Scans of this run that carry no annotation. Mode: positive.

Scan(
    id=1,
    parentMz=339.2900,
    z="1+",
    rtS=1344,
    MZ=[265.2641, 247.2588, 95.1142, 121.0739, 135.1253, 81.0972, 109.0817, 149.1482, 97.0936, 123.1381, 83.0963, 111.0931, 151.1807, 165.1523, 177.1519, 321.3079, 107.0804, 137.0955, 139.1320, 93.0842, 125.1258, 167.1740, 153.1480, 264.2820, 191.1794, 181.1889, 98.9978, 245.1251],
    intensity=[100, 57, 27, 26, 25, 19, 17, 17, 16, 11, 9, 8, 8, 7, 7, 6, 6, 6, 6, 6, 5, 4, 4, 4, 4, 3, 2, 2]
)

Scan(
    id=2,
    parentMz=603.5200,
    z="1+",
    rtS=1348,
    MZ=[546.4899, 584.5303, 528.4725, 585.5294, 547.4617, 510.4633, 320.2389, 529.4520, 319.2464, 263.2365, 265.2168, 264.2030, 266.2308, 340.2861, 545.5288, 339.2685, 245.1919, 511.4564, 246.2438, 321.2492, 527.5739, 504.3965, 338.2270, 490.3586, 337.2646, 149.0986, 322.2673, 434.4009],
    intensity=[100, 76, 73, 42, 32, 32, 30, 26, 23, 22, 21, 20, 16, 15, 13, 12, 11, 10, 10, 9, 9, 9, 8, 7, 7, 7, 7, 7]
)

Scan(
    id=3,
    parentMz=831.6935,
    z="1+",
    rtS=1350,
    MZ=[831.6995, 184.0587, 813.7620, 772.6318],
    intensity=[100, 79, 9, 2]
)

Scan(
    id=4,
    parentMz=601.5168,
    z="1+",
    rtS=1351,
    MZ=[601.5129, 545.4653, 527.4610, 319.2442, 339.2672, 509.4589, 583.4922, 263.1950, 265.2003, 337.2404, 245.2125, 503.4500, 582.5318, 321.2719, 247.1921, 135.0324, 163.1364, 149.1846, 335.2903, 489.4040, 301.3384, 517.4816, 433.4808, 447.4479, 491.4172, 175.1419, 405.3704, 264.2518],
    intensity=[100, 72, 70, 32, 29, 29, 28, 25, 22, 15, 12, 8, 8, 8, 6, 6, 6, 5, 5, 5, 5, 4, 4, 4, 4, 4, 3, 3]
)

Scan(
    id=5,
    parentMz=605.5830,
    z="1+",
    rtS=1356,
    MZ=[588.4658, 570.5601, 299.2300, 346.2685, 569.7319, 586.5292, 300.3045],
    intensity=[100, 74, 66, 58, 4, 4, 2]
)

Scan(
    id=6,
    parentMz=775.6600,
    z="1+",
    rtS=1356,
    MZ=[184.0638, 184.9748, 756.5998, 757.6171, 186.0250],
    intensity=[100, 20, 15, 8, 4]
)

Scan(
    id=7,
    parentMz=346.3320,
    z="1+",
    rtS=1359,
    MZ=[272.2912, 254.2932, 135.1420, 121.1045, 149.0850, 97.0821, 253.2698, 111.1452, 95.1011, 96.1166, 109.1102, 328.2720, 136.1504, 123.1514, 83.0968, 113.1273, 99.0869, 164.1394, 107.1434, 198.2301, 252.3040, 115.1418, 130.1095, 137.0769, 139.1475, 114.1393, 122.1623, 112.1236],
    intensity=[100, 55, 23, 21, 11, 9, 7, 7, 7, 6, 6, 6, 6, 5, 5, 5, 5, 4, 4, 4, 4, 3, 3, 3, 3, 3, 3, 2]
)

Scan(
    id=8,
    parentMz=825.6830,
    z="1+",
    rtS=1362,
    MZ=[184.0394, 807.7760, 766.6522, 765.6769, 825.6841],
    intensity=[100, 24, 17, 8, 5]
)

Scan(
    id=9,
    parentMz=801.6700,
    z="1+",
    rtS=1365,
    MZ=[184.0224, 782.6679, 185.0228, 783.6746, 186.0287],
    intensity=[100, 19, 17, 9, 3]
)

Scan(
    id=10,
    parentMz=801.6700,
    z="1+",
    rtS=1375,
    MZ=[184.0655, 185.0480, 782.7769, 783.7689, 198.0914],
    intensity=[100, 14, 13, 8, 5]
)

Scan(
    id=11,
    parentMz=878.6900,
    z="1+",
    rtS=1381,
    MZ=[184.0396, 185.0229, 819.5995, 186.0583, 818.6353, 695.6497, 591.4731, 860.7425, 694.6465, 848.4369],
    intensity=[100, 23, 10, 7, 7, 4, 4, 2, 2, 2]
)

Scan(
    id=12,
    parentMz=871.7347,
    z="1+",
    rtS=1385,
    MZ=[688.5648, 812.6091, 813.6130, 689.5831, 307.2284, 633.4801, 310.2832, 852.6806, 309.2547, 853.8388, 854.9179, 776.5383, 835.1012, 709.4326, 632.4260, 786.5886],
    intensity=[100, 42, 32, 13, 8, 7, 6, 6, 5, 4, 3, 3, 3, 3, 2, 2]
)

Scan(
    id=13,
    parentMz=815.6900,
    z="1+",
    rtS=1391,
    MZ=[184.0974, 797.7622, 185.0404, 186.0820],
    intensity=[100, 29, 29, 10]
)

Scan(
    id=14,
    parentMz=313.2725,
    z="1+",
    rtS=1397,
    MZ=[257.2619, 239.2036, 95.0473, 109.0925, 81.0611, 123.0600, 83.0451, 137.1719, 85.1067, 221.2210, 125.1273, 151.1863, 89.1081, 179.1303, 56.9162, 281.2136, 139.1494, 131.1385, 295.2784],
    intensity=[100, 85, 35, 28, 27, 26, 24, 16, 12, 12, 12, 7, 3, 3, 3, 2, 2, 2, 2]
)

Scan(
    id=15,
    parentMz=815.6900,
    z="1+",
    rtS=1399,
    MZ=[184.0951, 797.7760, 185.0587, 186.0500, 796.7540],
    intensity=[100, 27, 27, 9, 2]
)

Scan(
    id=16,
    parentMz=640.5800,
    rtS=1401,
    MZ=[623.5899, 605.6032, 340.3143, 341.2910, 339.2931, 622.6162, 283.2279, 604.7762, 603.6353, 355.4295],
    intensity=[100, 84, 70, 43, 36, 20, 8, 3, 3, 2]
)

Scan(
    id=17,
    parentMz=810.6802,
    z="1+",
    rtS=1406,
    MZ=[792.6276, 750.5714, 751.5515, 630.6024, 648.6036, 793.2455],
    intensity=[100, 51, 31, 23, 6, 3]
)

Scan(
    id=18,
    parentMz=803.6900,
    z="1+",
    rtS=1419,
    MZ=[184.0477, 784.6787, 185.0010, 785.6819, 186.0140],
    intensity=[100, 19, 17, 10, 3]
)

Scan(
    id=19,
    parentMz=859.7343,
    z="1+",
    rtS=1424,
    MZ=[184.0732, 385.2732, 386.2756, 475.3713, 781.5635, 124.9998, 474.3714, 600.5984, 640.5926, 185.0775, 104.1067, 621.3727, 601.6154, 377.3993, 95.0850, 841.6029, 676.5404, 351.2595, 465.8446, 512.8513, 91.0538],
    intensity=[100, 14, 14, 5, 5, 4, 3, 3, 3, 3, 3, 3, 3, 3, 2, 2, 2, 2, 2, 2, 2]
)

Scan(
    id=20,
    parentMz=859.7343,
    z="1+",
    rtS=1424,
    MZ=[475.3760, 474.3585, 841.8047, 829.9232, 823.6885, 841.1507, 621.4747, 386.3432, 824.7615, 385.3306, 184.0092, 800.6090, 469.4220, 801.6910, 799.7596, 830.7961, 413.3327, 574.4807, 850.3038, 676.5907, 550.1224, 842.8055, 718.6599, 603.5729, 781.6901, 618.5834, 825.6396, 619.7023],
    intensity=[100, 88, 70, 63, 34, 24, 20, 20, 19, 19, 17, 17, 14, 14, 13, 13, 12, 12, 11, 11, 8, 7, 7, 6, 6, 5, 5, 5]
)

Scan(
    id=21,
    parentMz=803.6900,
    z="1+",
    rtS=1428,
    MZ=[184.0270, 185.0500, 784.6452, 785.6890, 186.0128],
    intensity=[100, 16, 15, 12, 3]
)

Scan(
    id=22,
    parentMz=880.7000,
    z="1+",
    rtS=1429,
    MZ=[184.0559, 185.0282, 186.0228, 820.6295, 821.6176, 593.4882, 696.6599, 592.4522, 594.5618],
    intensity=[100, 20, 6, 6, 5, 4, 3, 2, 2]
)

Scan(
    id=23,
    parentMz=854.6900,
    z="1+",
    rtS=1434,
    MZ=[184.0121, 795.6084, 794.5883, 185.0331, 671.7213, 592.5489],
    intensity=[100, 13, 8, 7, 2, 2]
)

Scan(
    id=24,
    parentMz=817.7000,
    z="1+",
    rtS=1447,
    MZ=[184.0169, 799.6473, 185.0150, 186.0102],
    intensity=[100, 35, 30, 10]
)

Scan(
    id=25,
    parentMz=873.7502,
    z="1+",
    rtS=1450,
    MZ=[855.7623, 837.6226, 635.5249, 856.7421, 309.2895, 690.5291, 310.3126, 838.7827, 814.6314, 815.7135, 796.7338, 691.5791, 688.7925, 865.0469, 443.2419, 634.7365, 599.6398, 813.9728, 184.0981, 839.7758, 854.6537, 845.2214, 705.5811, 621.4933, 786.4368, 636.4733, 704.5691, 562.6006],
    intensity=[100, 94, 76, 72, 60, 54, 53, 51, 42, 37, 19, 16, 16, 15, 14, 13, 12, 12, 12, 12, 11, 10, 10, 10, 10, 9, 9, 8]
)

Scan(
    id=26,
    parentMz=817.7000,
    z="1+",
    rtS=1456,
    MZ=[184.0132, 799.6682, 185.0275, 186.0462],
    intensity=[100, 29, 26, 9]
)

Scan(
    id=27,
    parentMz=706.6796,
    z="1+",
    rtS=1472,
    MZ=[580.3612, 579.3586, 184.0728, 453.2180, 454.2199, 262.2543, 337.2354, 280.2642, 327.0746, 688.5372, 554.6750, 390.7173, 244.1689, 97.1199, 641.0689, 156.8182, 213.8791],
    intensity=[100, 79, 65, 60, 39, 35, 31, 20, 16, 16, 13, 12, 11, 11, 11, 9, 9]
)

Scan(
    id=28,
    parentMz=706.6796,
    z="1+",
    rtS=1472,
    MZ=[688.5027, 648.6281, 580.3409, 579.3199, 630.7390, 646.4516, 689.5187, 647.9922, 523.4686, 453.2271, 670.6525, 454.3784, 337.1968, 436.3369, 433.3626, 547.5133, 658.5722, 671.5565, 697.4745, 581.2291, 652.7181, 650.0077, 435.3246, 605.4922, 467.9804, 663.5836, 184.0695, 557.8560],
    intensity=[100, 67, 66, 49, 48, 20, 19, 14, 13, 8, 6, 6, 4, 4, 4, 3, 3, 3, 3, 3, 3, 2, 2, 2, 2, 2, 2, 2]
)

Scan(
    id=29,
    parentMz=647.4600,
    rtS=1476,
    MZ=[441.3210, 591.4751, 385.2573, 347.2297, 629.7033, 535.4420, 442.0414, 628.6382],
    intensity=[100, 34, 10, 7, 3, 3, 2, 2]
)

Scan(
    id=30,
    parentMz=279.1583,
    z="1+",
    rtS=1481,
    MZ=[149.0230],
    intensity=[100]
)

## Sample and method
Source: Homo sapiens
Mass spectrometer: LTQ Velos ETD
Run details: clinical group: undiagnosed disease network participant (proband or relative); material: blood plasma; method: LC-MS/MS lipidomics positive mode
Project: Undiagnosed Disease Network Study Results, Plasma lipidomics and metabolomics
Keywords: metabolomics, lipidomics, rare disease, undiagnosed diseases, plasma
